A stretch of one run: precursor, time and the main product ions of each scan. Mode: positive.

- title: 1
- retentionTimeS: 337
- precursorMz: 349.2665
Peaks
(121.0143, 100)
(137.0091, 48)
(153.0044, 23)
(118.9975, 17)
(171.0159, 17)
(155.0198, 14)
(123.0112, 11)
(154.0049, 9)
(221.0997, 7)
(138.0106, 6)
(122.0137, 6)
(104.9814, 6)
(174.9575, 6)
(205.1083, 6)
(139.0053, 5)
(119.9963, 5)
(228.9702, 4)
(69.0444, 4)
(114.9523, 4)
(223.1205, 4)
(109.1020, 3)
(176.9357, 3)
//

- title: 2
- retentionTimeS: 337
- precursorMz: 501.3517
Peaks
(137.0084, 100)
(153.0040, 86)
(239.1151, 40)
(499.2479, 31)
(95.0852, 30)
(171.0144, 29)
(121.0145, 28)
(347.2315, 27)
(139.0066, 26)
(221.1039, 24)
(465.3204, 24)
(363.1707, 23)
(499.3110, 19)
(138.0092, 19)
(337.2213, 17)
(155.0181, 17)
(483.3304, 17)
(466.3174, 16)
(339.2337, 16)
(263.2420, 15)
(199.1074, 15)
(121.1022, 15)
//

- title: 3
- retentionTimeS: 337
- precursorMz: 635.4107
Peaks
(329.1950, 100)
(335.2204, 77)
(319.2247, 30)
(321.2394, 24)
(336.2237, 23)
(330.1946, 23)
(326.1861, 18)
(337.2336, 17)
(333.2026, 15)
(331.1939, 14)
(326.6877, 12)
(322.2405, 10)
(343.1757, 10)
(263.1424, 7)
(367.2648, 7)
(320.2262, 6)
(291.1961, 6)
(327.1851, 5)
(334.2118, 5)
(315.1750, 4)
(293.2115, 4)
(471.1567, 4)
//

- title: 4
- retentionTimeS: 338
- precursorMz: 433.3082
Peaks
(179.0019, 100)
(194.9967, 48)
(164.9857, 41)
(180.9829, 30)
(197.0135, 22)
(229.0024, 20)
(180.0026, 18)
(213.0081, 18)
(345.1591, 16)
(210.9917, 16)
(214.9863, 16)
(381.1814, 15)
(363.1705, 13)
(198.9917, 12)
(196.9759, 10)
(249.0811, 9)
(174.9560, 8)
(263.1420, 8)
(181.9793, 7)
(267.0893, 7)
(195.9978, 7)
(382.1835, 6)
//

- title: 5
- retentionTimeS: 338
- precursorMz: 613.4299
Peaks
(307.2127, 100)
(289.2017, 49)
(205.1085, 34)
(223.1190, 34)
(319.2254, 29)
(308.2150, 19)
(121.0140, 17)
(239.1144, 15)
(433.2997, 13)
(290.2036, 13)
(221.1022, 11)
(309.2099, 11)
(291.1958, 9)
(137.0089, 9)
(321.2419, 8)
(153.0034, 7)
(343.1735, 6)
(224.1211, 6)
(434.2984, 6)
(206.1102, 6)
(179.0028, 5)
(305.2453, 5)
//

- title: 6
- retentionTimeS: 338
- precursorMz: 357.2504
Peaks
(339.2290, 100)
(77.0055, 74)
(137.0084, 31)
(81.0708, 29)
(340.2302, 25)
(95.0862, 23)
(323.2392, 22)
(341.2095, 19)
(171.0153, 18)
(341.2492, 17)
(93.0710, 17)
(153.0043, 14)
(119.0847, 14)
(133.0337, 13)
(337.2197, 13)
(157.0682, 13)
(129.0363, 13)
(118.9976, 12)
(271.1286, 12)
(255.1356, 11)
(121.1012, 11)
(109.1003, 10)
//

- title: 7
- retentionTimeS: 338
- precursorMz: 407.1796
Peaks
(196.9765, 100)
(208.9422, 92)
(77.0055, 84)
(182.9633, 82)
(218.9335, 73)
(172.9937, 68)
(81.0697, 65)
(214.9888, 64)
(153.0036, 60)
(171.0164, 56)
(345.1623, 53)
(118.9994, 47)
(178.9640, 47)
(226.9737, 43)
(216.9651, 43)
(69.0720, 42)
(226.9537, 42)
(244.9650, 42)
(67.0556, 41)
(381.1810, 41)
(190.9505, 41)
(194.0731, 39)
//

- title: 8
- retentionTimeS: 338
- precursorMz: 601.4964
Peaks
(319.2230, 100)
(321.2418, 82)
(335.2200, 54)
(326.1864, 44)
(333.2047, 38)
(293.2088, 37)
(291.1936, 24)
(326.6888, 23)
(343.1764, 20)
(295.2210, 20)
(179.0010, 20)
(197.0102, 20)
(305.2430, 15)
(194.9953, 15)
(320.2278, 15)
(263.0950, 14)
(329.1971, 13)
(305.2117, 13)
(322.1995, 13)
(345.1598, 13)
(336.1850, 12)
(292.1992, 11)
//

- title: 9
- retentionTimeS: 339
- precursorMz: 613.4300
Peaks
(307.2127, 100)
(289.2028, 52)
(205.1087, 30)
(223.1192, 29)
(319.2251, 26)
(308.2155, 24)
(239.1142, 16)
(121.0139, 16)
(433.2982, 13)
(309.2125, 12)
(290.2037, 11)
(137.0096, 10)
(221.1044, 9)
(206.1101, 8)
(291.1975, 7)
(153.0042, 6)
(171.0138, 6)
(321.2406, 6)
(305.2466, 6)
(343.1741, 6)
(224.1206, 6)
(434.3008, 6)
//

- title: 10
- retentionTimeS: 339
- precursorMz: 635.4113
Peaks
(329.1946, 100)
(335.2197, 42)
(330.1973, 26)
(319.2256, 26)
(326.1879, 22)
(321.2384, 17)
(336.2207, 14)
(337.2346, 13)
(343.1723, 12)
(333.2057, 11)
(326.6890, 9)
(291.1936, 8)
(331.1932, 7)
(334.2086, 6)
(320.2264, 5)
(322.2418, 5)
(471.1520, 4)
(327.1802, 3)
(383.2641, 3)
(345.1606, 3)
(293.2111, 3)
(338.2410, 2)
//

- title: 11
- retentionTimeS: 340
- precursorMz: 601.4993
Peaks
(319.2261, 100)
(321.2402, 57)
(335.2202, 48)
(179.0025, 37)
(293.2060, 31)
(320.2298, 31)
(326.1866, 29)
(333.2064, 27)
(291.1971, 27)
(326.6911, 23)
(305.2483, 19)
(229.0049, 17)
(305.2123, 16)
(307.2186, 16)
(334.2103, 15)
(194.9966, 14)
(295.2234, 14)
(263.1434, 13)
(381.1807, 13)
(210.9907, 13)
(180.9823, 12)
(322.2485, 12)
//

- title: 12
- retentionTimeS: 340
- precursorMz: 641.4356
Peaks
(343.1728, 100)
(319.2248, 84)
(321.2411, 74)
(333.2026, 32)
(335.2202, 20)
(320.2305, 19)
(639.4056, 19)
(345.1838, 18)
(344.1797, 16)
(326.1858, 15)
(322.2421, 12)
(323.2594, 7)
(332.1916, 7)
(326.6903, 7)
(327.1822, 7)
(331.1932, 6)
(301.1641, 6)
(367.2620, 5)
(329.1743, 5)
(336.2222, 5)
(335.1079, 4)
(330.1929, 4)
//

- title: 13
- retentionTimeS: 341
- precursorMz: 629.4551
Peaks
(333.2038, 100)
(335.2214, 90)
(321.2411, 73)
(319.2249, 50)
(326.1857, 31)
(334.2060, 22)
(343.1725, 19)
(323.2542, 15)
(322.2424, 12)
(320.2321, 11)
(344.1735, 10)
(326.6876, 10)
(331.1912, 9)
(337.2339, 8)
(179.0011, 8)
(329.1964, 8)
(336.2271, 8)
(322.2082, 8)
(327.1844, 8)
(365.1729, 8)
(611.4373, 7)
(345.1776, 6)
//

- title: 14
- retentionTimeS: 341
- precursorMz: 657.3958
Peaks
(335.2203, 100)
(337.2373, 31)
(343.1770, 27)
(329.1944, 18)
(336.2214, 17)
(326.1878, 17)
(333.2059, 16)
(321.2376, 15)
(383.2610, 13)
(345.1842, 11)
(359.1725, 11)
(357.1872, 10)
(315.1831, 10)
(351.1840, 9)
(365.6718, 9)
(555.2377, 8)
(384.2614, 8)
(407.1705, 8)
(352.1810, 8)
(381.2467, 8)
(619.3799, 8)
(637.3718, 8)
//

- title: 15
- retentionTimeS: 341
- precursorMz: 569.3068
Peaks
(567.2761, 100)
(329.1977, 55)
(319.2272, 40)
(261.1496, 28)
(326.1865, 28)
(326.6908, 27)
(263.1650, 25)
(343.1765, 23)
(330.2010, 23)
(291.1935, 21)
(327.1860, 21)
(363.1675, 18)
(265.1728, 17)
(307.2019, 15)
(307.0976, 15)
(247.1602, 14)
(551.2800, 14)
(383.2355, 14)
(317.2035, 13)
(327.2780, 13)
(121.0150, 13)
(260.1338, 13)
//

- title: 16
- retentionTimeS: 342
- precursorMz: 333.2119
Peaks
(121.0144, 100)
(137.0089, 81)
(123.0113, 46)
(122.0143, 38)
(153.0039, 33)
(138.0091, 27)
(139.0071, 27)
(118.9989, 24)
(171.0142, 22)
(155.0181, 19)
(155.0028, 15)
(104.9829, 12)
(154.0058, 11)
(173.0138, 10)
(75.0261, 8)
(69.0469, 7)
(172.0142, 6)
(119.9985, 6)
(95.0848, 6)
(157.0134, 6)
(125.0106, 5)
(124.9934, 4)
//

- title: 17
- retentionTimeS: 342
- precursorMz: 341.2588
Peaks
(77.0058, 100)
(95.0163, 25)
(95.0863, 16)
(81.0707, 15)
(323.2422, 15)
(117.0374, 14)
(93.0689, 8)
(78.0072, 8)
(137.0089, 7)
(131.0536, 7)
(325.2527, 7)
(133.0333, 7)
(101.0431, 7)
(111.0638, 6)
(129.0372, 6)
(145.0676, 6)
(109.1032, 6)
(127.0581, 6)
(79.0547, 5)
(143.0526, 5)
(83.0860, 5)
(307.2435, 5)
//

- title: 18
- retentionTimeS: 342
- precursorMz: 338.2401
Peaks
(323.2411, 100)
(336.2233, 83)
(303.1815, 67)
(77.0054, 45)
(338.2356, 38)
(137.0113, 30)
(221.1011, 27)
(95.0865, 26)
(81.0707, 19)
(285.1709, 19)
(304.1820, 19)
(171.0157, 18)
(109.1007, 17)
(153.0043, 17)
(239.1148, 16)
(336.3144, 16)
(159.0836, 15)
(319.2221, 14)
(286.1743, 14)
(135.1169, 14)
(155.0202, 12)
(227.1451, 12)
//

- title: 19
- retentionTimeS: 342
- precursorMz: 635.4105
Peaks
(329.1945, 100)
(335.2191, 51)
(326.1864, 29)
(337.2355, 26)
(321.2415, 26)
(319.2272, 24)
(330.1962, 23)
(336.2229, 16)
(326.6874, 16)
(343.1743, 15)
(333.2036, 12)
(327.1855, 10)
(331.1941, 8)
(322.2451, 6)
(338.2417, 5)
(334.2098, 5)
(133.0891, 4)
(263.1445, 4)
(327.6880, 4)
(365.1745, 4)
(320.2264, 4)
(365.6774, 4)
//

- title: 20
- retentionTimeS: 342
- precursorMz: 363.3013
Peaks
(77.0066, 100)
(214.9861, 99)
(179.0019, 89)
(178.9654, 79)
(194.9962, 54)
(196.9766, 51)
(137.0098, 40)
(121.0138, 37)
(180.9804, 37)
(197.0139, 37)
(182.9609, 27)
(229.0028, 27)
(210.9902, 23)
(200.9706, 23)
(95.0157, 22)
(153.0056, 21)
(212.9712, 18)
(193.0171, 18)
(213.0061, 18)
(230.9804, 17)
(180.0024, 17)
(216.9662, 15)
//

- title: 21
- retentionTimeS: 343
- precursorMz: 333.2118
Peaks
(121.0142, 100)
(137.0091, 82)
(153.0035, 35)
(123.0113, 35)
(138.0101, 35)
(122.0146, 35)
(118.9990, 29)
(139.0056, 27)
(171.0155, 25)
(155.0186, 15)
(154.0049, 15)
(155.0034, 14)
(104.9828, 9)
(119.9983, 9)
(172.0181, 8)
(105.0187, 8)
(114.9551, 7)
(106.9798, 5)
(173.0108, 5)
(156.0185, 5)
(75.0267, 4)
(190.9510, 4)
//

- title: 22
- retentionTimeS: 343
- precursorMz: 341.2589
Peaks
(77.0058, 100)
(95.0163, 18)
(95.0864, 18)
(81.0702, 13)
(323.2391, 10)
(117.0371, 10)
(93.0710, 9)
(137.0086, 8)
(109.1017, 8)
(78.0056, 7)
(121.1018, 7)
(143.0549, 7)
(67.0547, 7)
(79.0559, 6)
(157.0693, 6)
(153.0021, 5)
(131.0537, 5)
(69.0702, 5)
(325.2519, 5)
(145.0693, 5)
(83.0862, 4)
(133.0323, 4)
//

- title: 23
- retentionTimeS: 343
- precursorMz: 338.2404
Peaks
(323.2386, 100)
(303.1818, 84)
(336.2236, 68)
(153.0055, 37)
(285.1719, 37)
(77.0057, 36)
(221.1042, 31)
(304.1834, 23)
(137.0098, 22)
(159.0832, 22)
(133.0325, 19)
(81.0699, 18)
(336.3148, 18)
(171.0139, 18)
(239.1138, 17)
(335.2194, 17)
(161.0639, 17)
(121.1017, 16)
(203.0954, 16)
(275.1496, 16)
(143.0535, 15)
(171.0849, 14)
//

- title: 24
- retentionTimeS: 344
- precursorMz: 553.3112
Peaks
(551.3558, 100)
(537.3052, 37)
(249.1816, 26)
(551.2771, 23)
(392.2000, 21)
(153.0033, 20)
(239.1102, 20)
(329.1961, 20)
(326.1872, 18)
(137.0097, 17)
(328.1922, 16)
(399.2290, 16)
(381.1821, 15)
(95.0868, 14)
(538.4130, 13)
(121.0110, 13)
(537.3871, 12)
(357.1987, 12)
(313.1787, 11)
(321.2473, 11)
(381.2101, 11)
(391.1713, 10)
//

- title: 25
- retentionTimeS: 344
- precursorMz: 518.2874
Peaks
(365.1741, 100)
(365.6761, 62)
(239.1141, 40)
(137.0096, 29)
(481.3198, 25)
(485.3496, 21)
(353.2155, 20)
(307.2101, 20)
(366.1708, 19)
(516.2964, 19)
(221.1044, 18)
(123.0815, 16)
(303.1349, 16)
(319.2185, 16)
(356.6680, 15)
(153.0059, 15)
(366.6707, 14)
(467.3359, 14)
(499.3981, 14)
(498.3146, 13)
(515.3039, 13)
(483.3372, 12)
//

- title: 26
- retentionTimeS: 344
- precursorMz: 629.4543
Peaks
(333.2052, 100)
(321.2395, 68)
(335.2195, 67)
(319.2247, 48)
(326.1878, 48)
(343.1739, 22)
(334.2075, 21)
(320.2305, 16)
(322.2437, 12)
(326.6886, 12)
(213.0076, 11)
(194.9959, 9)
(327.1839, 9)
(323.2522, 9)
(344.1740, 9)
(331.1900, 8)
(263.0970, 8)
(281.1052, 8)
(365.1782, 8)
(336.2273, 7)
(337.2319, 7)
(263.1437, 7)
//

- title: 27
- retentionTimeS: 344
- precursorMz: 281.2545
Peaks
(81.0704, 100)
(95.0854, 75)
(95.0502, 61)
(91.0554, 48)
(99.0445, 45)
(79.0550, 32)
(71.0495, 28)
(67.0551, 21)
(121.1033, 20)
(137.0091, 19)
(81.0346, 18)
(107.0863, 17)
(119.0859, 16)
(77.0410, 16)
(83.0871, 15)
(109.0995, 15)
(109.0628, 14)
(83.0499, 14)
(97.0640, 12)
(114.9519, 12)
(69.0707, 11)
(279.2336, 11)
//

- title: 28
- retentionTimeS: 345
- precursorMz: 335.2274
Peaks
(137.0087, 100)
(333.2056, 77)
(153.0046, 38)
(118.9981, 33)
(121.0147, 32)
(171.0145, 27)
(123.0097, 21)
(132.9638, 20)
(160.9413, 15)
(124.0087, 14)
(120.9984, 14)
(155.0004, 14)
(159.0824, 13)
(139.0062, 13)
(174.9542, 13)
(193.0188, 12)
(190.9532, 12)
(149.0475, 12)
(173.0133, 12)
(201.0811, 10)
(138.0067, 10)
(209.0112, 10)
//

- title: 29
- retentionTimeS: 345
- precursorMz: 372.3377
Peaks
(77.0050, 100)
(153.0052, 32)
(184.9851, 24)
(95.0167, 24)
(337.2866, 22)
(95.0868, 21)
(137.0082, 20)
(216.9881, 17)
(123.1179, 17)
(109.1019, 16)
(218.9916, 16)
(355.2176, 16)
(337.2220, 15)
(323.2402, 15)
(184.9538, 15)
(118.9982, 14)
(154.0044, 14)
(202.9954, 13)
(370.3132, 12)
(198.9749, 12)
(221.1048, 12)
(171.0168, 11)
//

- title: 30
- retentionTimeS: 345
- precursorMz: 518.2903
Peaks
(365.1730, 100)
(365.6761, 73)
(366.1771, 57)
(239.1139, 33)
(481.3133, 32)
(221.1027, 29)
(515.2915, 28)
(302.1328, 27)
(321.2400, 25)
(356.1679, 21)
(479.2994, 20)
(319.2194, 18)
(356.6728, 18)
(366.6785, 17)
(335.2052, 17)
(326.1871, 17)
(354.2095, 17)
(344.2153, 17)
(240.1092, 16)
(292.1392, 15)
(499.4002, 15)
(480.3027, 14)
//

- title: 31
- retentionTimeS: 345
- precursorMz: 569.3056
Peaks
(567.2801, 100)
(329.1940, 50)
(326.1854, 45)
(319.2257, 39)
(263.1524, 27)
(330.1987, 26)
(567.3370, 23)
(321.2415, 21)
(289.2066, 21)
(223.1152, 19)
(567.3699, 18)
(326.6837, 17)
(331.2036, 16)
(337.2153, 14)
(343.1816, 14)
(325.2565, 14)
(553.3917, 14)
(415.1950, 13)
(327.2099, 13)
(137.0093, 13)
(381.1883, 13)
(400.2221, 13)
//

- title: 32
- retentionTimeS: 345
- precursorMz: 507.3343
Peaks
(507.3275, 100)
(353.2147, 91)
(344.2090, 61)
(352.2122, 61)
(354.2161, 45)
(345.2177, 45)
(343.2025, 44)
(352.7123, 31)
(353.7146, 27)
(218.1221, 24)
(209.1228, 18)
(505.2694, 17)
(326.1881, 17)
(325.2594, 15)
(336.2167, 15)
(365.1723, 15)
(354.7172, 15)
(355.2237, 14)
(471.3771, 14)
(345.7200, 14)
(381.1812, 13)
(346.2180, 13)
//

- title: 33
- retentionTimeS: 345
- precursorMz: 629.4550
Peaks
(333.2045, 100)
(319.2264, 67)
(335.2199, 63)
(321.2397, 56)
(326.1843, 30)
(334.2079, 23)
(320.2294, 22)
(343.1734, 20)
(322.2421, 14)
(327.1846, 11)
(345.1792, 11)
(326.6862, 11)
(344.1730, 10)
(303.1786, 10)
(336.2215, 10)
(363.1695, 8)
(323.2546, 7)
(281.1093, 7)
(365.6729, 7)
(611.4341, 6)
(194.9956, 6)
(179.0019, 6)
//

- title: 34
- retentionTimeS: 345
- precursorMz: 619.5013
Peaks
(321.2406, 100)
(540.0052, 78)
(319.2262, 62)
(558.0168, 26)
(477.9883, 25)
(322.2436, 19)
(320.2270, 19)
(475.9958, 17)
(393.9705, 13)
(307.2124, 11)
(323.2538, 11)
(455.9877, 11)
(308.2145, 10)
(335.2204, 9)
(541.0075, 8)
(415.9679, 7)
(309.2100, 7)
(351.9638, 6)
(223.1165, 6)
(413.9796, 6)
(291.1987, 6)
(331.9564, 6)
//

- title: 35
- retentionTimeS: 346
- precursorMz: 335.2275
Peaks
(137.0089, 100)
(333.2032, 93)
(121.0149, 63)
(153.0028, 62)
(118.9991, 48)
(123.0111, 28)
(139.0045, 24)
(193.0156, 24)
(77.0051, 23)
(155.0198, 22)
(171.0124, 21)
(190.9493, 20)
(81.0706, 20)
(132.9665, 20)
(116.9705, 19)
(167.0560, 19)
(122.0156, 19)
(124.0046, 18)
(154.0045, 18)
(192.9684, 17)
(221.1045, 17)
(176.9339, 16)
//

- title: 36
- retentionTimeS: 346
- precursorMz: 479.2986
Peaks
(326.1864, 100)
(326.6870, 49)
(327.1859, 27)
(263.1434, 23)
(327.6864, 9)
(328.1860, 9)
(335.1914, 8)
(272.1465, 5)
(254.1375, 4)
(264.1426, 4)
(273.1460, 3)
(245.1322, 3)
(217.1172, 2)
(323.7123, 2)
(336.1914, 2)
(320.1948, 2)
(239.1139, 2)
(292.1362, 2)
//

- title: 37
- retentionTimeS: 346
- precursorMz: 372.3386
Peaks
(77.0053, 100)
(137.0083, 40)
(153.0050, 31)
(95.0860, 25)
(121.0134, 21)
(171.0159, 18)
(370.3101, 17)
(337.2949, 17)
(184.9828, 16)
(95.0158, 14)
(109.1015, 14)
(319.2849, 13)
(355.2175, 13)
(337.2139, 12)
(352.3055, 12)
(155.0890, 11)
(157.0686, 11)
(143.0543, 10)
(101.0421, 10)
(81.0699, 10)
(218.9852, 9)
(353.1954, 9)
//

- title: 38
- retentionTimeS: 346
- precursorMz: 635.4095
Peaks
(329.1948, 100)
(335.2197, 33)
(330.1969, 27)
(326.1859, 25)
(319.2233, 19)
(326.6858, 17)
(321.2402, 14)
(337.2332, 12)
(333.2070, 9)
(336.2228, 9)
(331.1914, 8)
(343.1726, 8)
(327.1847, 6)
(322.2440, 5)
(263.1480, 4)
(320.2269, 3)
(334.2059, 3)
(327.6836, 3)
(291.1975, 3)
(153.0038, 3)
(293.2045, 2)
(317.2115, 2)
//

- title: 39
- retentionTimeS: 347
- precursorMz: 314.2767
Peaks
(95.0493, 100)
(95.0858, 59)
(137.0094, 56)
(81.0714, 46)
(121.0145, 29)
(118.9987, 29)
(105.0711, 28)
(174.9570, 21)
(109.0667, 21)
(91.0547, 20)
(279.2310, 19)
(121.1004, 18)
(207.0341, 18)
(225.0493, 17)
(221.1932, 16)
(193.0164, 16)
(83.0854, 15)
(77.0061, 15)
(150.9748, 15)
(135.1196, 14)
(209.0107, 14)
(114.9517, 14)
//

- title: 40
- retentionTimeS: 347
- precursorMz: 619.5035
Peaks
(321.2403, 100)
(540.0054, 69)
(319.2253, 63)
(320.2277, 30)
(558.0176, 28)
(477.9908, 27)
(322.2443, 24)
(307.2123, 12)
(309.2093, 12)
(475.9965, 12)
(323.2550, 11)
(308.2134, 10)
(393.9755, 9)
(455.9878, 9)
(289.2018, 8)
(335.2207, 8)
(415.9695, 8)
(179.0037, 7)
(310.2138, 7)
(205.1109, 6)
(331.9513, 6)
(541.0076, 6)
//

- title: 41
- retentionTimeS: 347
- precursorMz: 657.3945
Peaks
(335.2206, 100)
(343.1769, 39)
(337.2324, 24)
(637.3800, 22)
(336.2236, 22)
(329.1927, 17)
(333.2047, 17)
(321.2416, 17)
(619.3696, 17)
(326.6836, 16)
(351.1896, 15)
(315.1793, 14)
(385.2654, 14)
(363.2496, 14)
(471.1431, 14)
(453.1409, 13)
(361.2316, 13)
(383.2540, 13)
(639.3588, 12)
(353.2067, 11)
(369.1943, 11)
(326.1851, 11)
//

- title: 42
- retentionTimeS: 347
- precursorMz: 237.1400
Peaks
(151.0244, 100)
(118.9991, 80)
(133.0138, 76)
(137.0099, 65)
(114.9520, 61)
(135.0290, 58)
(100.9364, 57)
(153.0058, 37)
(75.0268, 35)
(149.0463, 35)
(73.0468, 31)
(124.0038, 31)
(118.9481, 25)
(133.0502, 24)
(171.0143, 22)
(169.0348, 22)
(116.9688, 18)
(121.0135, 17)
(87.9829, 16)
(114.9987, 16)
(132.9634, 13)
(194.9457, 13)
//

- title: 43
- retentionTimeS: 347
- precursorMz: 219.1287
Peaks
(151.0250, 100)
(133.0138, 89)
(118.9985, 84)
(75.0265, 72)
(137.0091, 70)
(135.0300, 48)
(169.0344, 47)
(153.0044, 42)
(114.9519, 20)
(155.0199, 18)
(132.9642, 17)
(171.0162, 15)
(115.0037, 15)
(73.0479, 13)
(149.0462, 11)
(134.0151, 9)
(116.9678, 8)
(100.9381, 8)
(120.9944, 7)
(102.9705, 7)
(134.9924, 7)
(152.0265, 6)
//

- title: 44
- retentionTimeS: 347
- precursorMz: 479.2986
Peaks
(326.1857, 100)
(326.6872, 50)
(263.1422, 34)
(327.1856, 28)
(327.6849, 8)
(335.1876, 8)
(328.1842, 7)
(264.1413, 4)
(323.2126, 4)
(272.1451, 4)
(335.6953, 4)
(314.2079, 4)
(273.1493, 4)
(317.1795, 3)
(254.1385, 3)
(245.1313, 3)
(239.1166, 3)
(221.0962, 3)
(325.2156, 3)
(323.7086, 2)
(477.2979, 2)
(317.6895, 2)
//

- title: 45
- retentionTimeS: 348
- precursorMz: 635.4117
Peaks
(329.1947, 100)
(326.1857, 51)
(335.2195, 35)
(319.2243, 28)
(330.1967, 27)
(326.6858, 26)
(321.2404, 24)
(327.1866, 16)
(343.1729, 12)
(337.2340, 11)
(333.2038, 10)
(331.1920, 8)
(263.1443, 7)
(336.2219, 7)
(365.1755, 6)
(334.2065, 6)
(327.6860, 5)
(291.1975, 5)
(383.2574, 5)
(281.1064, 5)
(317.2098, 4)
(322.2398, 4)
//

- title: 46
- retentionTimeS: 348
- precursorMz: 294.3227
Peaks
(95.0496, 100)
(139.0045, 35)
(81.0336, 28)
(123.0109, 28)
(79.0551, 27)
(67.0543, 26)
(95.0864, 26)
(93.0699, 22)
(109.1023, 21)
(124.0147, 21)
(119.0858, 20)
(105.0723, 20)
(193.0189, 19)
(83.0857, 18)
(137.0578, 16)
(151.0789, 15)
(157.0121, 15)
(91.0566, 15)
(140.0052, 15)
(209.0142, 14)
(107.0847, 13)
(190.9518, 13)
//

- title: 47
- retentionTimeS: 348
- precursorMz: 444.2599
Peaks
(326.1856, 100)
(326.6878, 49)
(263.1420, 22)
(327.1808, 19)
(291.1471, 16)
(441.2484, 16)
(335.1931, 15)
(442.2528, 14)
(399.2288, 12)
(194.9952, 12)
(441.2207, 9)
(272.1512, 9)
(397.2059, 9)
(327.6859, 8)
(179.0012, 8)
(425.2916, 8)
(153.0037, 7)
(280.1533, 7)
(137.0105, 7)
(264.1413, 7)
(323.2132, 7)
(289.1935, 6)
//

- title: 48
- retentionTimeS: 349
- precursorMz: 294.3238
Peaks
(95.0496, 100)
(95.0865, 45)
(81.0702, 44)
(79.0556, 29)
(123.0111, 28)
(139.0057, 27)
(193.0168, 25)
(91.0560, 24)
(209.0126, 22)
(97.0648, 21)
(109.1021, 20)
(83.0491, 19)
(81.0367, 18)
(105.0701, 16)
(151.0745, 15)
(107.0857, 15)
(69.0712, 14)
(107.0497, 14)
(208.9604, 14)
(137.0601, 14)
(137.0950, 14)
(160.9382, 14)
//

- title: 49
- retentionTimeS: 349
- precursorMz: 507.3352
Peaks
(507.3285, 100)
(344.2099, 57)
(200.1167, 54)
(208.1134, 44)
(343.2061, 43)
(209.1208, 38)
(217.1200, 29)
(363.1721, 26)
(344.7079, 25)
(335.2027, 24)
(137.0089, 23)
(153.0040, 20)
(381.1828, 18)
(191.1118, 17)
(352.2076, 15)
(221.1013, 14)
(171.0149, 12)
(218.1280, 12)
(263.1578, 11)
(121.0129, 11)
(193.0852, 10)
(326.2560, 10)
//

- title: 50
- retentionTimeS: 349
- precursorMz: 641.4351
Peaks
(343.1733, 100)
(321.2410, 81)
(319.2255, 76)
(639.4048, 23)
(326.1832, 22)
(344.1746, 19)
(322.2465, 13)
(320.2259, 13)
(345.1714, 12)
(333.2050, 12)
(335.2177, 10)
(329.1934, 10)
(326.6854, 9)
(330.1946, 8)
(331.1973, 7)
(323.2600, 6)
(347.1850, 6)
(334.2067, 6)
(336.2224, 4)
(337.1962, 4)
(337.2337, 4)
(335.1114, 4)
//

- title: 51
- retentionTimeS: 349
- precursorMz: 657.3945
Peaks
(335.2197, 100)
(343.1731, 48)
(326.1880, 45)
(333.2041, 38)
(365.1750, 26)
(637.3742, 23)
(329.1967, 23)
(344.1765, 20)
(336.2242, 20)
(381.2397, 17)
(327.1847, 16)
(337.2350, 16)
(319.2238, 16)
(639.3554, 15)
(326.6857, 15)
(315.1809, 15)
(353.1960, 15)
(334.2072, 14)
(655.3581, 14)
(345.1978, 14)
(638.3782, 14)
(537.2346, 13)
//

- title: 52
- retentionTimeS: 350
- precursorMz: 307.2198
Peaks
(121.0143, 100)
(137.0092, 74)
(153.0039, 33)
(118.9982, 24)
(171.0147, 21)
(122.0145, 13)
(155.0190, 12)
(138.0095, 9)
(139.0057, 7)
(104.9829, 6)
(122.9938, 5)
(123.0124, 5)
(138.9894, 4)
(75.0261, 4)
(154.0043, 4)
(119.9990, 3)
(205.1088, 2)
(157.0151, 2)
(172.0142, 2)
//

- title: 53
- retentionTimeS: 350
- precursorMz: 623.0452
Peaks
(540.0057, 100)
(321.2399, 69)
(319.2262, 35)
(558.0190, 32)
(477.9893, 25)
(299.2598, 17)
(343.1721, 16)
(322.2419, 15)
(455.9866, 15)
(393.9700, 15)
(323.2547, 14)
(475.9953, 14)
(413.9799, 12)
(541.0099, 12)
(320.2305, 10)
(326.1850, 8)
(331.9537, 8)
(415.9714, 8)
(457.9814, 7)
(289.9427, 7)
(351.9608, 5)
(335.2206, 5)
//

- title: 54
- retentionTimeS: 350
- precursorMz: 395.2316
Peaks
(379.3150, 100)
(380.3157, 20)
(321.3268, 10)
(69.0449, 9)
(77.0069, 8)
(95.0863, 6)
(393.2050, 6)
(137.0084, 4)
(167.0657, 3)
(180.9764, 3)
(181.0788, 3)
(379.2276, 3)
(322.3300, 3)
(200.9947, 3)
(393.3116, 3)
(216.9952, 2)
(81.0709, 2)
(365.1684, 2)
(361.2990, 2)
(145.0441, 2)
(377.2065, 2)
(171.0123, 2)
//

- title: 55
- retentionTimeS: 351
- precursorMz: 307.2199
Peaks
(121.0143, 100)
(137.0093, 66)
(153.0040, 31)
(118.9990, 19)
(171.0149, 18)
(122.0145, 11)
(155.0195, 10)
(138.0091, 8)
(104.9831, 7)
(122.9933, 6)
(139.0059, 6)
(123.0106, 6)
(154.0045, 4)
(75.0256, 3)
(172.0159, 3)
(173.0129, 2)
(156.9997, 2)
(119.9985, 2)
//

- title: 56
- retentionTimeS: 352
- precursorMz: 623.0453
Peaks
(540.0042, 100)
(321.2404, 50)
(477.9897, 31)
(558.0175, 30)
(319.2247, 26)
(322.2446, 17)
(475.9929, 16)
(343.1733, 14)
(455.9882, 14)
(393.9712, 12)
(541.0117, 12)
(415.9742, 9)
(299.2587, 9)
(326.1850, 9)
(413.9745, 8)
(457.9814, 6)
(320.2279, 6)
(323.2515, 6)
(353.9575, 5)
(478.9945, 5)
(331.9548, 5)
(351.9619, 5)
//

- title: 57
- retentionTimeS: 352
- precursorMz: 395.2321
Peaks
(379.3150, 100)
(380.3168, 18)
(321.3257, 11)
(69.0450, 6)
(77.0060, 4)
(361.3063, 4)
(180.9715, 4)
(167.0628, 4)
(393.3112, 4)
(145.0426, 3)
(378.3107, 3)
(393.2159, 3)
(137.0101, 3)
(377.2078, 3)
(168.0670, 3)
(196.9697, 3)
(171.0175, 3)
(272.1505, 2)
(347.1555, 2)
(182.9913, 2)
(215.0005, 2)
(97.1023, 2)
//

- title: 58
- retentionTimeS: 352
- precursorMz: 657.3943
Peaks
(335.2180, 100)
(343.1729, 50)
(333.2045, 49)
(326.1854, 44)
(326.6867, 30)
(336.2249, 30)
(337.2369, 28)
(329.1958, 23)
(637.3748, 21)
(321.2441, 19)
(361.2364, 18)
(344.1785, 17)
(153.0068, 17)
(327.1877, 17)
(369.0503, 16)
(401.0684, 15)
(639.3621, 15)
(353.2112, 15)
(537.2370, 15)
(383.2600, 14)
(387.0599, 13)
(319.2274, 13)
//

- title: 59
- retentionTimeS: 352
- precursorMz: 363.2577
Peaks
(179.0016, 100)
(178.9648, 98)
(194.9965, 80)
(214.9872, 78)
(196.9754, 73)
(77.0055, 55)
(121.0149, 42)
(213.0076, 39)
(137.0089, 38)
(230.9806, 37)
(229.0014, 33)
(180.9802, 31)
(182.9600, 31)
(212.9701, 26)
(164.9502, 25)
(197.0129, 22)
(194.9586, 22)
(180.0030, 21)
(200.9684, 21)
(216.9668, 20)
(171.0137, 19)
(210.9922, 19)
//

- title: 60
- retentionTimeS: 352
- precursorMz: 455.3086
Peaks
(326.1861, 100)
(137.0087, 52)
(326.6862, 50)
(453.2852, 46)
(300.1944, 46)
(153.0048, 44)
(171.0130, 33)
(272.1472, 33)
(121.0144, 32)
(327.1866, 31)
(453.2222, 29)
(221.1087, 28)
(453.2551, 26)
(296.1981, 22)
(301.2033, 22)
(381.1785, 22)
(439.3180, 21)
(263.1467, 19)
(309.7069, 18)
(280.1624, 18)
(335.1879, 18)
(453.3540, 18)
//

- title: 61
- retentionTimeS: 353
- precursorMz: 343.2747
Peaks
(77.0057, 100)
(95.0163, 26)
(95.0859, 15)
(117.0375, 10)
(137.0089, 9)
(81.0706, 8)
(323.2411, 6)
(79.0540, 6)
(101.0417, 6)
(121.0145, 6)
(93.0703, 6)
(143.0532, 6)
(109.1021, 5)
(78.0059, 5)
(79.0022, 4)
(97.0477, 4)
(141.0750, 4)
(157.0679, 4)
(269.1914, 4)
(131.0534, 4)
(67.0554, 3)
(61.0111, 3)
//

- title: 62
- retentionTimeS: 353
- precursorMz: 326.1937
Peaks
(77.0056, 100)
(121.0143, 76)
(263.1432, 52)
(137.0083, 44)
(221.0981, 36)
(153.0042, 31)
(223.1181, 27)
(205.1090, 24)
(95.0159, 20)
(307.2105, 18)
(230.0993, 14)
(272.1474, 14)
(171.0138, 12)
(222.0960, 12)
(239.1131, 11)
(254.1400, 11)
(154.0045, 11)
(212.0906, 11)
(188.0551, 11)
(95.0864, 10)
(245.1342, 10)
(203.0856, 10)
//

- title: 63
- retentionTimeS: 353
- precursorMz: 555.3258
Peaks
(553.2972, 100)
(253.1403, 16)
(329.1943, 8)
(552.3524, 7)
(137.0091, 6)
(205.1074, 5)
(321.2384, 5)
(251.1974, 4)
(537.3953, 4)
(381.1878, 4)
(307.2147, 4)
(539.3190, 4)
(537.3052, 4)
(249.1831, 3)
(123.1191, 3)
(291.1939, 3)
(326.6898, 3)
(223.1183, 3)
(538.3036, 3)
(69.0446, 3)
(364.1835, 3)
(538.3885, 3)
//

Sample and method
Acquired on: maXis
Study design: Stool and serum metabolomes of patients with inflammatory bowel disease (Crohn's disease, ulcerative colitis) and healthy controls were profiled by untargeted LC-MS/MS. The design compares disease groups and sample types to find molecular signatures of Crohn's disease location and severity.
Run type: blank
Study: IBD 200 Human Fecal and Serum Samples 020520
Accession: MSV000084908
